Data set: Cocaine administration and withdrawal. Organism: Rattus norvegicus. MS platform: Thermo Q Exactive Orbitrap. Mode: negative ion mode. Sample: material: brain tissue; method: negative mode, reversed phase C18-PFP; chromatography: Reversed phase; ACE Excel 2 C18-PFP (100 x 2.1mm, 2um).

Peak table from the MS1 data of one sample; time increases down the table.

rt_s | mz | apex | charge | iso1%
332 | 994.2 | 7.7e3 | - | -
332 | 991.5 | 6.6e3 | - | -
332 | 650.8 | 5.9e3 | - | -
332 | 921.3 | 5.6e3 | - | -
333 | 381.9 | 2.2e4 | - | -
333 | 860.2 | 1.9e4 | - | -
333 | 892.5 | 1.4e4 | - | -
333 | 810.2 | 1.3e4 | - | -
333 | 286.4 | 1.1e4 | - | -
333 | 937.9 | 1.0e4 | - | -
333 | 499.3 | 9.2e3 | - | -
333 | 609.1 | 9.1e3 | - | -
333 | 811.7 | 5.8e3 | - | -
333 | 854.3 | 2.1e4 | - | -
333 | 280.4 | 2.0e4 | - | -
333 | 382.3 | 1.8e4 | - | -
333 | 891.0 | 1.7e4 | - | -
333 | 952.1 | 1.7e4 | - | -
333 | 843.3 | 1.7e4 | - | -
333 | 651.6 | 1.5e4 | - | -
333 | 652.5 | 1.3e4 | - | -
333 | 829.4 | 1.3e4 | - | -
333 | 606.2 | 1.2e4 | - | -
333 | 912.1 | 7.7e3 | - | -
333 | 973.1 | 7.7e3 | - | -
333 | 928.1 | 7.7e3 | - | -
333 | 711.5 | 6.3e3 | - | -
333 | 956.6 | 6.1e3 | - | -
334 | 999.6 | 2.5e4 | - | -
334 | 660.7 | 2.1e4 | - | -
334 | 915.6 | 2.0e4 | - | -
334 | 674.7 | 1.9e4 | - | -
334 | 637.0 | 1.2e4 | - | -
334 | 654.6 | 7.6e3 | - | -
334 | 507.7 | 7.0e3 | - | -
334 | 577.9 | 5.7e3 | - | -
334 | 394.4 | 3.5e4 | - | -
334 | 656.5 | 2.7e4 | - | -
334 | 917.1 | 2.1e4 | - | -
334 | 583.7 | 1.1e4 | - | -
334 | 808.2 | 1.1e4 | - | -
334 | 929.4 | 1.1e4 | - | -
334 | 775.6 | 1.1e4 | - | -
334 | 667.5 | 1.0e4 | - | -
334 | 949.1 | 9.3e3 | - | -
334 | 558.4 | 8.1e3 | - | -
334 | 802.1 | 7.1e3 | - | -
334 | 520.4 | 6.4e3 | - | -
334 | 618.1 | 6.1e3 | - | -
334 | 769.4 | 5.5e3 | - | -
334 | 850.5 | 3.3e4 | - | -
334 | 761.7 | 2.9e4 | - | -
334 | 655.4 | 2.8e4 | - | -
334 | 859.9 | 2.1e4 | - | -
334 | 647.6 | 2.0e4 | 1 | 32
334 | 797.9 | 1.9e4 | - | -
334 | 863.9 | 1.9e4 | - | -
334 | 433.4 | 1.8e4 | - | -
334 | 953.1 | 1.6e4 | - | -
334 | 879.9 | 1.5e4 | - | -
334 | 931.8 | 1.4e4 | 1 | 52
334 | 439.3 | 1.3e4 | - | -
334 | 428.5 | 1.3e4 | - | -
334 | 401.2 | 1.2e4 | - | -
334 | 848.2 | 1.2e4 | - | -
334 | 806.4 | 1.1e4 | - | -
334 | 788.5 | 1.1e4 | - | -
334 | 812.3 | 1.0e4 | - | -
334 | 503.4 | 9.8e3 | - | -
334 | 713.5 | 8.4e3 | - | -
334 | 145.0 | 8.3e3 | - | -
334 | 712.5 | 7.2e3 | - | -
334 | 748.7 | 6.2e3 | - | -
334 | 155.1 | 5.4e3 | - | -
335 | 423.4 | 3.0e4 | 1 | 29
335 | 851.6 | 2.9e4 | - | -
335 | 410.4 | 2.3e4 | 1 | 33
335 | 402.3 | 2.3e4 | - | -
335 | 363.1 | 2.1e4 | - | -
335 | 582.1 | 1.9e4 | - | -
335 | 960.6 | 1.9e4 | 1 | 45
335 | 804.2 | 1.7e4 | - | -
335 | 431.2 | 1.7e4 | - | -
335 | 404.4 | 1.7e4 | - | -
335 | 391.5 | 1.5e4 | - | -
335 | 171.2 | 1.4e4 | - | -
335 | 406.6 | 1.3e4 | - | -
335 | 763.8 | 1.3e4 | - | -
335 | 886.3 | 9.4e3 | - | -
335 | 935.1 | 9.0e3 | - | -
335 | 575.7 | 7.1e3 | - | -
335 | 747.3 | 7.0e3 | - | -
335 | 228.3 | 7.0e3 | - | -
335 | 201.2 | 6.9e3 | - | -
335 | 596.4 | 6.9e3 | - | -
335 | 609.9 | 6.8e3 | - | -
335 | 528.3 | 5.9e3 | - | -
335 | 722.8 | 5.4e3 | - | -
335 | 416.3 | 3.1e4 | - | -
335 | 659.8 | 2.6e4 | - | -
335 | 409.4 | 2.6e4 | - | -
335 | 663.9 | 2.3e4 | - | -
335 | 960.1 | 2.2e4 | 1 | 38
335 | 363.4 | 2.0e4 | - | -
335 | 671.5 | 1.8e4 | - | -
335 | 764.5 | 1.8e4 | - | -
335 | 482.5 | 1.8e4 | - | -
335 | 803.1 | 1.7e4 | - | -
335 | 665.4 | 1.5e4 | - | -
335 | 355.2 | 1.4e4 | - | -
335 | 772.5 | 1.2e4 | - | -
335 | 429.9 | 1.2e4 | - | -
335 | 649.4 | 1.1e4 | - | -
335 | 621.5 | 1.1e4 | - | -
335 | 931.0 | 1.1e4 | - | -
335 | 975.9 | 9.2e3 | - | -
335 | 378.3 | 6.6e3 | - | -
336 | 347.4 | 3.5e4 | - | -
336 | 888.8 | 2.8e4 | - | -
336 | 277.3 | 2.4e4 | - | -
336 | 776.5 | 2.2e4 | - | -
336 | 634.3 | 1.8e4 | - | -
336 | 357.5 | 1.7e4 | - | -
336 | 600.0 | 1.6e4 | - | -
336 | 622.6 | 1.3e4 | - | -
336 | 887.9 | 1.3e4 | - | -
336 | 373.5 | 1.3e4 | 1 | 35
336 | 87.0 | 1.1e4 | - | -
336 | 432.4 | 1.1e4 | - | -
336 | 250.7 | 1.0e4 | - | -
336 | 936.0 | 1.0e4 | - | -
336 | 818.2 | 3.0e4 | - | -
336 | 600.8 | 2.9e4 | - | -
336 | 797.5 | 2.5e4 | - | -
336 | 805.3 | 2.4e4 | - | -
336 | 980.1 | 2.1e4 | 1 | 56
336 | 398.7 | 1.9e4 | - | -
336 | 700.5 | 1.5e4 | - | -
336 | 681.4 | 1.2e4 | - | -
336 | 813.2 | 1.2e4 | - | -
336 | 643.4 | 8.5e3 | - | -
336 | 537.5 | 6.9e3 | - | -
336 | 138.1 | 5.8e3 | - | -
336 | 564.6 | 3.1e4 | - | -
336 | 773.5 | 2.9e4 | 1 | 69
336 | 562.7 | 2.2e4 | - | -
336 | 475.6 | 1.9e4 | - | -
336 | 393.6 | 1.7e4 | - | -
336 | 706.5 | 1.7e4 | - | -
336 | 657.1 | 1.7e4 | - | -
336 | 611.5 | 1.6e4 | 1 | 53
336 | 481.4 | 1.6e4 | - | -
336 | 454.4 | 1.5e4 | - | -
336 | 129.0 | 1.5e4 | - | -
336 | 698.5 | 1.4e4 | - | -
336 | 924.1 | 1.4e4 | - | -
336 | 913.6 | 1.4e4 | - | -
336 | 518.5 | 1.3e4 | - | -
336 | 900.7 | 1.3e4 | - | -
336 | 696.5 | 1.2e4 | - | -
336 | 407.3 | 1.1e4 | - | -
336 | 343.3 | 1.1e4 | - | -
336 | 556.2 | 1.0e4 | - | -
336 | 826.4 | 1.0e4 | - | -
336 | 370.8 | 9.3e3 | - | -
336 | 782.7 | 9.1e3 | - | -
336 | 123.1 | 8.5e3 | - | -
336 | 956.9 | 8.4e3 | - | -
336 | 687.3 | 7.3e3 | - | -
336 | 580.9 | 7.3e3 | - | -
336 | 572.9 | 6.6e3 | - | -
337 | 459.4 | 3.6e4 | - | -
337 | 868.5 | 2.8e4 | - | -
337 | 819.0 | 2.8e4 | - | -
337 | 381.2 | 2.7e4 | - | -
337 | 249.3 | 2.2e4 | - | -
337 | 578.8 | 2.0e4 | - | -
337 | 606.8 | 2.0e4 | - | -
337 | 587.3 | 2.0e4 | - | -
337 | 231.2 | 1.8e4 | - | -
337 | 464.5 | 1.8e4 | - | -
337 | 662.4 | 1.7e4 | - | -
337 | 341.2 | 1.6e4 | - | -
337 | 323.3 | 1.6e4 | - | -
337 | 327.2 | 1.5e4 | - | -
337 | 863.5 | 1.4e4 | - | -
337 | 852.5 | 1.3e4 | - | -
337 | 385.2 | 1.2e4 | - | -
337 | 337.2 | 1.1e4 | - | -
337 | 390.4 | 1.1e4 | - | -
337 | 306.4 | 1.1e4 | - | -
337 | 989.4 | 1.1e4 | - | -
337 | 958.4 | 1.0e4 | - | -
337 | 342.6 | 9.7e3 | - | -
337 | 513.3 | 9.7e3 | - | -
337 | 988.5 | 9.3e3 | - | -
337 | 595.4 | 8.6e3 | - | -
337 | 405.4 | 8.3e3 | - | -
337 | 484.3 | 7.6e3 | - | -
337 | 457.3 | 6.8e3 | - | -
